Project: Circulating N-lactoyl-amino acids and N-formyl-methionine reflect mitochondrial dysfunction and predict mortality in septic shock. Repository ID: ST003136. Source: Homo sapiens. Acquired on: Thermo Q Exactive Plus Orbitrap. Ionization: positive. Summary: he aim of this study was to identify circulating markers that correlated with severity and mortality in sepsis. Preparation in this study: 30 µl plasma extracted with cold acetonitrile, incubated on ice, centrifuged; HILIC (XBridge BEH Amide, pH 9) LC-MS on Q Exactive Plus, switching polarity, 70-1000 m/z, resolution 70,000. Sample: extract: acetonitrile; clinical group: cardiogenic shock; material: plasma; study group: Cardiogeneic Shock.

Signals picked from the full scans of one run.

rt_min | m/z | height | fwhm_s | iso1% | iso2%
2.32 | 176.074 | 3.0e4 | 11 | - | -
2.32 | 174.055 | 2.9e4 | 15 | - | -
2.32 | 487.389 | 2.9e4 | 12 | - | -
2.34 | 241.093 | 3.5e5 | 12 | 10 | -
2.34 | 183.113 | 3.0e5 | 11 | 10 | -
2.34 | 479.296 | 2.2e5 | 27 | - | -
2.34 | 154.050 | 2.0e5 | 11 | - | -
2.34 | 393.151 | 1.7e5 | 17 | 23 | -
2.34 | 121.028 | 1.2e5 | 18 | - | -
2.34 | 558.295 | 1.1e5 | 21 | 26 | -
2.34 | 127.087 | 9.1e4 | 19 | - | -
2.34 | 276.199 | 7.0e4 | 21 | - | -
2.34 | 504.308 | 6.6e4 | 22 | - | -
2.34 | 195.138 | 6.1e4 | 29 | - | -
2.34 | 415.112 | 5.0e4 | 30 | - | -
2.34 | 124.076 | 4.3e4 | 21 | - | -
2.34 | 549.278 | 3.8e4 | 17 | - | -
2.34 | 516.306 | 3.8e4 | 13 | - | -
2.34 | 269.059 | 3.7e4 | 17 | - | -
2.34 | 177.112 | 3.7e4 | 13 | - | -
2.34 | 894.470 | 3.3e4 | 10 | - | -
2.34 | 108.044 | 3.1e4 | 33 | - | -
2.36 | 259.177 | 5.7e4 | 11 | - | -
2.36 | 409.126 | 3.8e4 | 13 | - | -
2.36 | 991.672 | 3.8e4 | 18 | - | -
2.38 | 534.295 | 3.7e5 | 16 | 25 | 8
2.38 | 454.292 | 3.3e5 | 27 | - | -
2.38 | 388.196 | 2.0e5 | 17 | 18 | -
2.38 | 175.048 | 2.0e5 | 10 | - | -
2.38 | 524.275 | 1.2e5 | 19 | 28 | -
2.38 | 500.275 | 1.2e5 | 19 | - | -
2.38 | 476.276 | 6.5e4 | 22 | - | -
2.38 | 151.061 | 6.4e4 | 12 | - | -
2.38 | 252.157 | 5.0e4 | 15 | - | -
2.38 | 263.075 | 3.8e4 | 7 | - | -
2.38 | 285.181 | 3.2e4 | 17 | - | -
2.38 | 107.049 | 3.1e4 | 20 | - | -
2.40 | 268.191 | 7.2e5 | 16 | 16 | -
2.40 | 119.086 | 1.2e5 | 12 | - | -
2.40 | 481.312 | 1.2e5 | 27 | - | -
2.40 | 238.107 | 9.7e4 | 20 | - | -
2.40 | 448.306 | 6.1e4 | 16 | 27 | -
2.40 | 148.097 | 5.7e4 | 12 | - | -
2.40 | 149.096 | 5.6e4 | 21 | - | -
2.40 | 147.076 | 5.4e4 | 11 | - | -
2.40 | 279.170 | 4.7e4 | 22 | - | -
2.40 | 240.024 | 3.8e4 | 5 | - | -
2.42 | 122.081 | 2.8e5 | 39 | - | -
2.42 | 251.077 | 1.5e5 | 7 | - | -
2.42 | 137.046 | 1.4e5 | 10 | - | -
2.42 | 274.183 | 1.4e5 | 20 | - | -
2.42 | 106.086 | 5.8e4 | 7 | - | -
2.42 | 273.059 | 5.1e4 | 6 | - | -
2.42 | 194.081 | 5.0e4 | 13 | - | -
2.42 | 313.085 | 3.3e4 | 11 | - | -
2.42 | 95.024 | 3.1e4 | 34 | - | -
2.42 | 176.070 | 3.0e4 | 15 | - | -
2.42 | 412.285 | 2.9e4 | 19 | - | -
2.44 | 134.081 | 1.3e5 | 7 | - | -
2.44 | 129.066 | 1.1e5 | 10 | - | -
2.44 | 160.097 | 1.1e5 | 9 | - | -
2.44 | 132.988 | 1.1e5 | 4 | - | -
2.44 | 104.992 | 9.4e4 | 33 | - | -
2.44 | 499.001 | 8.7e4 | 6 | - | -
2.44 | 277.118 | 8.1e4 | 19 | - | -
2.46 | 145.097 | 8.4e4 | 10 | - | -
2.46 | 223.117 | 8.0e4 | 7 | - | -
2.46 | 109.032 | 4.6e4 | 7 | - | -
2.46 | 235.173 | 3.8e4 | 11 | - | -
2.46 | 950.369 | 3.6e4 | 7 | - | -
2.48 | 129.102 | 1.5e5 | 9 | - | -
2.48 | 273.126 | 1.1e5 | 11 | - | -
2.48 | 297.138 | 5.0e4 | 11 | - | -
2.51 | 132.988 | 3.9e5 | 5 | - | -
2.51 | 167.079 | 7.0e4 | 11 | - | -
2.51 | 230.140 | 5.9e4 | 78 | - | -
2.51 | 932.322 | 5.3e4 | 7 | - | -
2.51 | 101.107 | 4.8e4 | 9 | - | -
2.51 | 789.908 | 3.6e4 | 10 | - | -
2.51 | 329.218 | 3.6e4 | 6 | - | -
2.53 | 386.290 | 2.7e5 | 31 | 26 | -
2.53 | 513.090 | 2.4e5 | 7 | 18 | 11
2.53 | 412.305 | 1.2e5 | 30 | - | -
2.53 | 347.160 | 6.7e4 | 21 | - | -
2.53 | 576.111 | 4.9e4 | 7 | - | -
2.53 | 97.011 | 4.5e4 | 27 | - | -
2.53 | 195.070 | 4.3e4 | 23 | - | -
2.53 | 460.341 | 3.9e4 | 27 | - | -
2.53 | 125.005 | 3.9e4 | 10 | - | -
2.53 | 176.048 | 3.2e4 | 10 | - | -
2.55 | 911.064 | 2.8e5 | 25 | - | -
2.55 | 302.232 | 2.7e5 | 19 | - | -
2.55 | 455.004 | 2.5e5 | 25 | - | -
2.55 | 455.011 | 2.3e5 | 25 | - | -
2.55 | 388.305 | 2.0e5 | 27 | 23 | -
2.55 | 454.994 | 9.2e4 | 13 | - | -
2.55 | 313.219 | 8.5e4 | 28 | - | -
2.55 | 141.048 | 5.5e4 | 26 | - | -
2.55 | 157.015 | 4.8e4 | 23 | - | -
2.55 | 102.037 | 4.8e4 | 10 | - | -
2.55 | 295.049 | 4.1e4 | 22 | - | -
2.55 | 208.097 | 3.6e4 | 25 | - | -
2.55 | 112.050 | 3.5e4 | 46 | - | -
2.55 | 456.073 | 3.3e4 | 12 | - | -
2.55 | 323.036 | 3.2e4 | 6 | - | -
2.57 | 101.017 | 5.3e5 | 6 | - | -
2.57 | 146.059 | 1.1e5 | 7 | - | -
2.59 | 153.048 | 2.4e5 | 11 | - | -
2.59 | 107.060 | 7.7e4 | 25 | - | -
2.59 | 96.044 | 6.3e4 | 33 | - | -
2.59 | 252.044 | 6.1e4 | 25 | - | -
2.59 | 124.050 | 3.7e4 | 25 | - | -
2.61 | 909.066 | 8.4e5 | 25 | 45 | -
2.61 | 312.217 | 4.5e5 | 18 | - | -
2.61 | 118.065 | 3.3e5 | 5 | - | -
2.61 | 144.081 | 1.9e5 | 5 | - | -
2.61 | 384.274 | 1.6e5 | 26 | - | -
2.61 | 124.021 | 9.4e4 | 13 | - | -
2.61 | 948.023 | 5.3e4 | 26 | - | -
2.61 | 158.007 | 3.3e4 | 25 | - | -
2.61 | 172.152 | 3.1e4 | 33 | - | -
2.61 | 174.999 | 3.0e4 | 9 | - | -
2.61 | 180.059 | 3.0e4 | 19 | - | -
2.62 | 102.066 | 4.7e5 | 11 | - | -
2.62 | 132.988 | 4.1e5 | 14 | - | -
2.62 | 86.096 | 2.0e5 | 55 | - | -
2.62 | 112.039 | 6.3e4 | 18 | - | -
2.62 | 307.140 | 5.6e4 | 9 | - | -
2.62 | 303.236 | 5.2e4 | 16 | - | -
2.62 | 128.028 | 3.9e4 | 14 | - | -
2.62 | 283.140 | 3.2e4 | 10 | - | -
2.62 | 399.346 | 3.1e4 | 12 | - | -
2.64 | 132.081 | 5.4e5 | 6 | - | -
2.64 | 295.061 | 2.8e5 | 25 | 14 | -
2.64 | 150.058 | 1.3e5 | 9 | - | -
2.64 | 166.043 | 1.2e5 | 24 | - | -
2.64 | 912.065 | 1.1e5 | 22 | 51 | -
2.64 | 147.004 | 9.9e4 | 25 | - | -
2.64 | 113.757 | 5.7e4 | 26 | - | -
2.64 | 159.113 | 4.8e4 | 59 | - | -
2.64 | 151.032 | 4.8e4 | 21 | - | -
2.64 | 101.005 | 3.8e4 | 12 | - | -
2.64 | 336.216 | 3.6e4 | 23 | - | -
2.64 | 81.907 | 3.4e4 | 9 | - | -
2.64 | 140.045 | 2.9e4 | 18 | - | -
2.66 | 118.123 | 2.7e5 | 67 | 11 | -
2.66 | 86.060 | 2.7e5 | 24 | - | -
2.66 | 153.048 | 2.6e5 | 14 | - | -
2.66 | 459.027 | 2.1e5 | 25 | - | -
2.66 | 223.065 | 1.6e5 | 26 | - | -
2.66 | 300.217 | 1.3e5 | 18 | - | -
2.66 | 172.040 | 1.2e5 | 8 | - | -
2.66 | 183.092 | 9.1e4 | 27 | - | -
2.66 | 201.111 | 6.8e4 | 15 | - | -
2.66 | 85.040 | 6.4e4 | 31 | - | -
2.66 | 112.021 | 6.1e4 | 23 | - | -
2.66 | 178.043 | 5.8e4 | 25 | - | -
2.66 | 367.209 | 5.2e4 | 29 | - | -
2.66 | 385.277 | 4.1e4 | 24 | - | -
2.66 | 234.043 | 3.6e4 | 9 | - | -
2.66 | 111.092 | 3.2e4 | 37 | - | -
2.66 | 414.300 | 2.9e4 | 12 | - | -
2.68 | 118.065 | 5.0e5 | 6 | - | -
2.68 | 211.119 | 2.3e5 | 12 | - | -
2.68 | 493.996 | 1.7e5 | 30 | - | -
2.68 | 85.028 | 9.2e4 | 6 | - | -
2.68 | 113.071 | 8.8e4 | 13 | - | -
2.68 | 403.175 | 8.8e4 | 8 | - | -
2.68 | 247.147 | 8.8e4 | 6 | - | -
2.68 | 247.075 | 6.3e4 | 20 | - | -
2.68 | 247.053 | 5.9e4 | 20 | - | -
2.68 | 277.081 | 5.0e4 | 9 | - | -
2.68 | 312.207 | 4.6e4 | 20 | - | -
2.68 | 318.094 | 4.5e4 | 15 | - | -
2.68 | 108.068 | 4.0e4 | 25 | - | -
2.68 | 382.259 | 3.7e4 | 15 | - | -
2.68 | 160.089 | 3.6e4 | 25 | - | -
2.68 | 126.037 | 3.5e4 | 18 | - | -
2.68 | 455.362 | 3.2e4 | 12 | - | -
2.68 | 180.088 | 3.1e4 | 8 | - | -
2.70 | 167.093 | 2.3e5 | 12 | 12 | -
2.70 | 198.149 | 1.3e5 | 16 | - | -
2.70 | 206.038 | 6.4e4 | 20 | - | -
2.70 | 267.054 | 6.4e4 | 24 | - | -
2.70 | 239.060 | 3.0e4 | 9 | - | -
2.72 | 221.157 | 3.6e4 | 5 | - | -
2.72 | 326.054 | 3.0e4 | 14 | - | -
2.74 | 117.057 | 3.0e5 | 16 | - | -
2.74 | 134.081 | 2.4e5 | 5 | - | -
2.74 | 934.047 | 1.1e5 | 20 | 57 | -
2.74 | 205.107 | 4.8e4 | 9 | - | -
2.74 | 330.227 | 4.5e4 | 18 | - | -
2.74 | 134.984 | 4.0e4 | 24 | - | -
2.74 | 169.133 | 3.9e4 | 30 | - | -
2.76 | 116.071 | 6.2e5 | 7 | 6 | 101
2.76 | 136.022 | 1.9e5 | 172 | - | -
2.76 | 246.980 | 1.4e5 | 27 | - | -
2.76 | 279.097 | 1.0e5 | 23 | - | -
2.76 | 248.124 | 9.5e4 | 14 | - | -
2.76 | 231.104 | 8.3e4 | 22 | - | -
